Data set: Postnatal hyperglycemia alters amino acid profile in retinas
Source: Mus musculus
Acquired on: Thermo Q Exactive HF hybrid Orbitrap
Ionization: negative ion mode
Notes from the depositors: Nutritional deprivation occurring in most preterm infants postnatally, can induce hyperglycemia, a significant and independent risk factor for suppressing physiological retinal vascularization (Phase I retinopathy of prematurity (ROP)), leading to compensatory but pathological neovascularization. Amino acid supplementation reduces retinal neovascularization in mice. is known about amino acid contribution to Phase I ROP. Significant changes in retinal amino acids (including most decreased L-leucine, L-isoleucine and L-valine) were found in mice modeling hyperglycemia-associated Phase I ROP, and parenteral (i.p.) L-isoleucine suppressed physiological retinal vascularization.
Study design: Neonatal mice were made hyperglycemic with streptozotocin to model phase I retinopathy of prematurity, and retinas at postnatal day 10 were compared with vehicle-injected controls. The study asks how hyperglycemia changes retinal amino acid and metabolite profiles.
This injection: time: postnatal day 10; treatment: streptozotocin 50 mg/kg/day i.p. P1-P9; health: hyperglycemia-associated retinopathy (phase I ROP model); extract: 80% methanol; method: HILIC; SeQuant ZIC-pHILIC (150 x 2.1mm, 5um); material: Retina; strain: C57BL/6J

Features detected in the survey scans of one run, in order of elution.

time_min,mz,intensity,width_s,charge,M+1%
0.13,269.2119,2.9e4,8,-,-
0.13,104.0341,2.7e4,9,-,-
0.13,153.0658,2.6e4,5,-,-
0.13,182.9303,2.5e4,8,-,-
0.13,110.0711,2.5e4,8,-,-
0.13,269.2484,2.4e4,11,-,-
0.13,152.0705,2.2e4,12,-,-
0.13,115.0025,2.0e4,9,-,-
0.13,141.0182,1.9e4,11,-,-
0.15,185.1537,1.6e5,11,-,-
0.15,171.0190,1.3e5,9,-,-
0.15,165.0398,1.3e5,11,-,-
0.15,114.9351,1.3e5,6,-,-
0.15,135.0440,9.4e4,9,-,-
0.15,99.0440,9.2e4,11,-,-
0.15,122.0235,8.5e4,9,-,-
0.15,72.0079,8.4e4,9,-,-
0.15,127.0752,5.8e4,11,-,-
0.15,94.0287,5.8e4,13,-,-
0.15,97.0283,5.1e4,9,-,-
0.15,241.2167,4.6e4,12,-,-
0.15,147.0188,4.6e4,8,-,-
0.15,126.0548,4.5e4,11,-,-
0.15,136.0392,4.3e4,12,-,-
0.15,155.1066,3.7e4,9,-,-
0.15,139.0389,3.4e4,9,-,-
0.15,138.0185,3.2e4,9,-,-
0.15,151.0389,2.8e4,11,-,-
0.15,169.1223,2.7e4,12,-,-
0.15,189.0296,2.5e4,9,-,-
0.15,272.9215,2.3e4,13,-,-
0.15,161.0346,2.2e4,17,-,-
0.15,118.0286,2.1e4,8,-,-
0.15,153.0546,1.9e4,14,-,-
0.17,162.0186,8.7e4,15,-,-
0.17,111.0439,2.4e4,18,-,-
0.17,118.9171,2.1e4,6,-,-
0.17,112.0722,1.8e4,13,-,-
0.23,194.9050,5.3e4,13,-,-
0.23,400.8679,2.1e4,15,-,-
0.23,91.0050,1.8e4,23,-,-
0.28,294.9033,5.7e4,128,-,-
0.28,93.0177,3.7e4,28,-,-
0.35,132.0291,1.7e4,18,-,-
0.37,91.0387,2.9e4,10,-,-
0.40,121.0283,9.5e4,14,-,-
0.42,166.9563,9.9e4,131,-,-
0.44,147.0301,2.1e4,14,-,-
0.44,143.0352,2.0e4,12,-,-
0.47,119.0351,2.3e4,8,-,-
0.51,105.9348,7.8e4,138,-,-
0.56,106.0199,8.8e4,9,-,-
0.56,143.0351,2.5e4,5,-,-
0.58,107.0148,3.1e4,22,-,-
0.60,121.0283,7.1e4,14,-,-
0.60,96.9763,4.0e4,191,-,-
0.60,206.9492,2.6e4,12,-,-
0.60,232.9241,1.7e4,35,-,-
0.62,106.0598,1.1e5,6,1,9
0.62,164.0819,8.6e4,170,-,-
0.62,183.0667,7.1e4,33,-,-
0.62,196.0620,6.6e4,61,-,-
0.62,134.0586,4.5e4,140,-,-
0.62,143.0352,4.4e4,56,-,-
0.62,182.0463,3.6e4,20,-,-
0.62,109.0507,3.4e4,149,-,-
0.62,158.0349,2.6e4,12,-,-
0.62,177.0408,2.5e4,26,-,-
0.62,232.0834,2.4e4,35,-,-
0.62,188.0819,2.3e4,37,-,-
0.62,253.0839,2.1e4,42,-,-
0.62,222.0778,2.0e4,16,-,-
0.62,222.8198,1.9e4,21,-,-
0.62,139.0695,1.8e4,70,-,-
0.62,281.1153,1.8e4,7,-,-
0.62,217.0723,1.7e4,60,-,-
0.64,147.0301,3.0e4,37,-,-
0.74,106.0594,1.1e5,14,-,-
0.74,107.0549,3.8e4,37,-,-
0.74,165.0405,1.7e4,34,-,-
0.78,121.0283,5.3e4,8,-,-
0.78,140.9770,1.6e4,43,-,-
0.87,268.9241,2.7e4,86,-,-
0.87,194.9390,2.5e4,128,-,-
0.97,119.0351,3.0e4,35,-,-
0.99,107.0152,3.4e4,22,-,-
1.08,107.9329,4.1e4,133,-,-
1.08,206.0460,4.0e4,129,-,-
1.08,74.9896,3.6e4,186,-,-
1.08,206.9491,2.6e4,11,-,-
1.08,91.0387,1.9e4,12,-,-
1.08,360.8879,1.6e4,112,-,-
1.10,121.0283,4.7e4,16,-,-
1.17,84.0443,2.1e4,67,-,-
1.19,119.0351,2.8e4,8,-,-
1.23,91.0051,1.6e4,49,-,-
1.30,121.0283,4.8e4,27,-,-
1.30,198.9534,3.6e4,115,-,-
1.30,93.0178,3.6e4,45,-,-
1.30,298.9132,3.5e4,86,-,-
